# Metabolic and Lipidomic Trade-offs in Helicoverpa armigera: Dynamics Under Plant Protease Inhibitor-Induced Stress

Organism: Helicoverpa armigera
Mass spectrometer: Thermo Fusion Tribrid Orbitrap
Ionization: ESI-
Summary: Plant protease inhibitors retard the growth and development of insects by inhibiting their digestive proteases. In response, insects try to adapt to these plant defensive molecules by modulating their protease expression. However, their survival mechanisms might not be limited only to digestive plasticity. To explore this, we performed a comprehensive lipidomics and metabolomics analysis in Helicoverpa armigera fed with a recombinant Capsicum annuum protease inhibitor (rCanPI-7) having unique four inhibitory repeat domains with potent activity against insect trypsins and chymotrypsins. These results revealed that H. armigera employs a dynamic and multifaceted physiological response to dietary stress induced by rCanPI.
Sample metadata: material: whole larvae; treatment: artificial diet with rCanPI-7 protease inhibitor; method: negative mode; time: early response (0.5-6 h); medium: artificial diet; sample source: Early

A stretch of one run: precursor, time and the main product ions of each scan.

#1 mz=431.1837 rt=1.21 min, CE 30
mz,intensity
96.969,14
158.978,7
177.076,9
276.806,8
277.181,15
311.223,59
355.168,49
385.178,35
395.244,100
431.185,15

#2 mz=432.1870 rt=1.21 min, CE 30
mz,intensity
118.157,40
139.902,40
155.184,39
270.751,41
281.857,41
312.227,47
356.171,59
386.181,88
396.246,100
417.713,39

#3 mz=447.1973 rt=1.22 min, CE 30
mz,intensity
112.985,43
139.112,9
171.102,5
174.956,26
193.084,6
233.115,11
293.212,14
311.222,100
333.205,14
379.210,10

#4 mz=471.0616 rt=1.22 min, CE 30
mz,intensity
100.933,99
205.144,67
341.825,62
408.470,68
408.498,100
409.495,72
456.242,75

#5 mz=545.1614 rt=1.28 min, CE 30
mz,intensity
100.933,100
155.849,5
156.099,4
158.975,48
183.845,5
283.942,5
292.960,4
304.082,4
358.672,5
388.442,5

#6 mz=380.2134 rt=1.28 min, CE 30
mz,intensity
148.809,15
148.818,21
148.819,19
148.827,39
148.838,40
148.847,28
148.856,13
171.102,19
294.216,47
312.226,100

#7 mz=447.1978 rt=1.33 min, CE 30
mz,intensity
100.933,6
112.985,61
171.103,7
174.956,28
193.084,13
233.116,14
293.212,9
311.223,100
333.206,9
379.211,8

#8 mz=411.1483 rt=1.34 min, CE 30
mz,intensity
96.969,100
99.926,37
100.933,66
116.928,99
227.271,27
275.890,23
313.152,23
322.052,53
396.261,25
411.148,25

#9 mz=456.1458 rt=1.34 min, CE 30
mz,intensity
99.926,76
100.933,100
116.928,18
144.923,21
226.030,9
237.956,6
252.142,6
301.875,7
322.051,14
411.147,31

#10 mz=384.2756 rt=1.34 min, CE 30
mz,intensity
121.402,17
138.744,21
155.955,17
173.482,37
173.491,100
207.684,21
216.432,18
365.457,19

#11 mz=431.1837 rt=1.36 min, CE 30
mz,intensity
87.011,45
96.969,86
152.996,100
196.132,50
242.868,50
315.184,51
355.168,98
385.180,81
395.244,59

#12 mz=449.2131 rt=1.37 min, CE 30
mz,intensity
112.985,43
129.092,8
223.095,20
223.131,3
297.153,9
299.199,4
313.238,100
317.209,12
335.220,39
381.226,4

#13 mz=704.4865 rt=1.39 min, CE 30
mz,intensity
131.089,2
134.047,2
136.073,2
227.149,2
227.857,2
313.238,13
314.242,2
390.216,2
390.239,100
556.518,2

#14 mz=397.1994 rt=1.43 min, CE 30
mz,intensity
83.025,4
127.051,3
145.061,3
171.102,4
183.139,6
201.113,26
277.218,6
295.228,8
313.218,5
313.238,100

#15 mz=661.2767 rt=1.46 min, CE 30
mz,intensity
78.959,14
152.996,100
171.006,64
241.011,14
277.217,23
279.233,11
315.048,16
433.236,12
593.272,51
661.278,6

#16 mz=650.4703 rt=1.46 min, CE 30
mz,intensity
103.995,11
223.095,44
224.098,26
241.215,12
313.238,100
314.242,69
317.210,20
335.220,36
336.224,62
423.156,13

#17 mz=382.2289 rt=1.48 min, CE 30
mz,intensity
201.113,15
202.116,16
223.095,27
224.098,22
296.232,10
313.240,6
314.241,100
318.214,12
336.224,7
352.249,7

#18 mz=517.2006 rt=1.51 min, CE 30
mz,intensity
112.985,71
223.095,32
277.217,15
278.220,26
297.153,9
313.238,100
317.210,21
335.221,61
381.225,11
437.150,8

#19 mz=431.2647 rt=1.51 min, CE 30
mz,intensity
149.897,21
152.995,100
158.978,44
191.894,23
253.302,23
279.926,24
293.212,34
309.911,25
407.767,25
408.419,24

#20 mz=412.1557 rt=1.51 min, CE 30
mz,intensity
99.926,100
116.928,11
360.799,10
380.284,10

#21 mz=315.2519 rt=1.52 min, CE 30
mz,intensity
184.142,7
185.144,8
201.113,14
202.116,38
203.118,45
279.222,12
297.233,11
297.243,8
313.239,7
315.252,100

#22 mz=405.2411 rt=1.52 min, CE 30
mz,intensity
89.132,35
117.221,31
128.746,33
134.517,37
153.827,36
155.759,35
173.490,100
236.106,62
269.213,47
295.526,38

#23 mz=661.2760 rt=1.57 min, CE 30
mz,intensity
78.959,14
152.996,100
171.006,74
277.217,15
279.233,18
360.983,8
410.052,7
433.236,17
593.271,30
656.611,8

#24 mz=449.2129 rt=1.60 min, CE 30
mz,intensity
112.985,34
121.042,12
223.095,30
251.201,36
252.205,78
313.164,17
313.238,100
317.209,11
335.221,26
338.677,11

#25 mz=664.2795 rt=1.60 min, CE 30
mz,intensity
152.995,60
153.998,8
223.001,5
241.012,18
242.015,6
279.233,15
280.236,25
315.048,21
316.051,9
596.292,100

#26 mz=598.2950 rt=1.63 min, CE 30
mz,intensity
152.996,100
153.999,26
155.000,44
241.011,19
243.016,18
279.233,28
280.236,60
281.240,28
317.052,26
598.297,95

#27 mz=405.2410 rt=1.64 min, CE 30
mz,intensity
78.412,10
86.509,11
173.487,100
236.105,16

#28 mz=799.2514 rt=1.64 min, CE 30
mz,intensity
152.995,35
173.784,10
241.011,11
279.231,14
315.048,14
389.732,9
408.735,10
416.941,11
426.255,10
595.288,100

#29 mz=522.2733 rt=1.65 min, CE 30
mz,intensity
78.959,3
96.969,1
152.996,100
153.999,23
155.000,30
171.006,6
173.010,2
433.235,2
434.239,4
435.241,18

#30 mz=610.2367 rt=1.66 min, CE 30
mz,intensity
112.985,2
152.995,30
214.048,2
262.010,6
277.217,100
280.020,7
455.217,9
474.262,24
542.250,35
566.050,2

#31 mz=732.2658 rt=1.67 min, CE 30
mz,intensity
148.812,23
148.818,34
148.824,40
148.831,100
148.838,49
148.844,39
148.851,32
152.996,50
280.236,32
596.291,94

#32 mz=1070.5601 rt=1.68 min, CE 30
mz,intensity
152.996,42
189.238,2
223.001,5
241.012,16
279.233,24
315.049,23
484.764,3
595.288,100
662.926,2
701.650,2

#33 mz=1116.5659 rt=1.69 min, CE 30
mz,intensity
100.881,4
152.996,63
231.000,4
241.012,11
279.233,36
315.048,15
343.191,4
433.235,9
595.288,100
935.448,5

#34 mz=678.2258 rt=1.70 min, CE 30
mz,intensity
148.814,11
148.824,17
148.834,23
148.845,11
152.995,10
277.217,100
455.219,7
474.264,41
523.176,7
542.250,66

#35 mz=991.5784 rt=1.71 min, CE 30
mz,intensity
214.048,2
277.217,100
474.262,14

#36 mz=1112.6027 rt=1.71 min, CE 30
mz,intensity
152.996,43
223.002,5
241.012,16
279.232,25
315.048,22
405.300,4
595.288,100
633.613,4
768.615,5
788.947,4

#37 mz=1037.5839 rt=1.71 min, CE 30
mz,intensity
78.959,4
133.126,2
152.995,100
171.006,7
241.268,2
317.134,2
433.235,68
433.871,2
514.351,2
520.268,20

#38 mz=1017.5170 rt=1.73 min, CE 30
mz,intensity
152.996,100
262.009,5
277.216,9
280.019,7
433.235,43
455.218,11
520.268,15
542.250,44
596.840,5
829.373,5

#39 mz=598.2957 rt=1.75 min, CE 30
mz,intensity
152.995,73
153.999,17
155.000,22
243.016,20
279.232,30
280.236,43
281.239,22
282.241,16
317.053,17
598.297,100

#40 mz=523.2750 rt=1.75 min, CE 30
mz,intensity
78.959,6
152.996,100
153.999,30
155.000,72
156.003,12
171.006,4
191.108,4
434.243,4
435.243,10
436.244,21

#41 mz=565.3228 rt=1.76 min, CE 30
mz,intensity
100.933,20
148.824,11
148.834,17
148.854,8
158.975,13
277.217,52
278.220,100
279.223,60
280.226,55
505.303,16

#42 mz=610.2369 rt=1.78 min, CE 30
mz,intensity
152.996,22
205.983,2
214.048,3
262.010,6
277.217,100
280.020,6
455.217,7
469.098,2
474.262,25
542.249,32

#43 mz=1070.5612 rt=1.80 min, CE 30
mz,intensity
152.995,32
241.012,17
279.233,28
284.317,3
315.048,18
421.245,3
595.288,100
653.985,3
880.259,4
927.248,3

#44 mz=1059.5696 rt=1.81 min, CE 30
mz,intensity
89.938,8
152.995,30
177.179,8
277.217,100
313.826,8
409.095,9
474.260,42
542.251,55
716.014,8
1005.393,9

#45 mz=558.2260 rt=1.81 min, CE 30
mz,intensity
116.985,2
152.995,25
214.048,4
277.217,100
277.982,4
344.890,3
474.263,10
520.471,3
558.223,5

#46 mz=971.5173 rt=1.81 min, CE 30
mz,intensity
148.815,6
148.824,10
148.836,15
148.845,10
148.856,7
148.866,4
277.217,100
474.262,18
557.407,4
639.985,5

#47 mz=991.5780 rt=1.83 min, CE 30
mz,intensity
100.063,1
172.976,2
196.038,3
208.774,1
214.049,2
277.191,2
277.217,100
406.332,2
474.262,19
814.683,2

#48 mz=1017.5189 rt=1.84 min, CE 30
mz,intensity
152.996,100
223.778,6
433.235,44
455.216,9
520.270,9
542.248,31
564.794,6
680.351,6
862.387,6
907.270,6

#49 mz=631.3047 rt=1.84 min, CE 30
mz,intensity
112.985,59
122.914,5
137.017,5
184.217,4
220.857,5
231.038,5
258.167,5
277.216,8
315.254,100
355.175,10

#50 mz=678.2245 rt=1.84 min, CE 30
mz,intensity
148.822,9
148.829,18
148.837,20
148.843,11
148.850,11
152.995,18
277.217,100
455.217,10
474.262,51
542.250,71

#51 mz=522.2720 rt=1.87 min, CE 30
mz,intensity
78.959,5
152.996,100
153.999,23
155.000,30
171.006,5
173.010,2
433.235,2
434.239,6
435.241,25
522.274,2

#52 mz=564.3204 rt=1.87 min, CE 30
mz,intensity
152.995,5
224.069,9
242.080,4
243.082,3
244.085,3
277.217,91
278.220,98
279.223,100
503.297,3
504.300,30

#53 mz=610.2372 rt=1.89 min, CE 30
mz,intensity
152.996,32
196.038,5
214.048,3
262.009,7
277.217,100
280.019,8
407.136,2
455.218,12
474.262,45
542.250,47

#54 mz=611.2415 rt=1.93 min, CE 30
mz,intensity
148.811,14
148.820,23
148.831,40
148.841,32
148.851,17
152.995,36
277.217,58
278.220,100
475.265,59
543.254,60

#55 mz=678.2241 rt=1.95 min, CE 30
mz,intensity
112.985,9
152.996,20
262.010,7
277.217,89
280.022,7
323.655,5
455.219,12
474.262,48
542.249,100
610.241,7

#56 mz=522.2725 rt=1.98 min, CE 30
mz,intensity
78.959,6
152.996,100
153.999,22
155.000,29
171.007,5
172.010,2
173.010,2
433.236,3
434.239,7
435.242,24

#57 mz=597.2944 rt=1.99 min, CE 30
mz,intensity
152.996,84
155.000,23
241.011,25
243.017,18
279.233,50
280.236,38
281.239,44
316.053,19
317.054,19
597.294,100

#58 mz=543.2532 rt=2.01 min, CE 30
mz,intensity
152.995,37
153.999,5
262.010,7
277.217,32
278.220,100
279.233,5
280.019,5
456.222,6
475.264,17
543.253,10

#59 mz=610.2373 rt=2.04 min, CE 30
mz,intensity
152.996,51
214.048,6
262.010,11
277.217,100
279.233,7
280.020,13
455.218,11
474.262,33
542.249,69
575.951,3

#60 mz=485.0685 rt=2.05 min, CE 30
mz,intensity
112.986,59
230.978,72
248.988,83
268.994,68
288.999,66
307.011,100
309.006,68
367.028,86
387.035,69
406.002,69
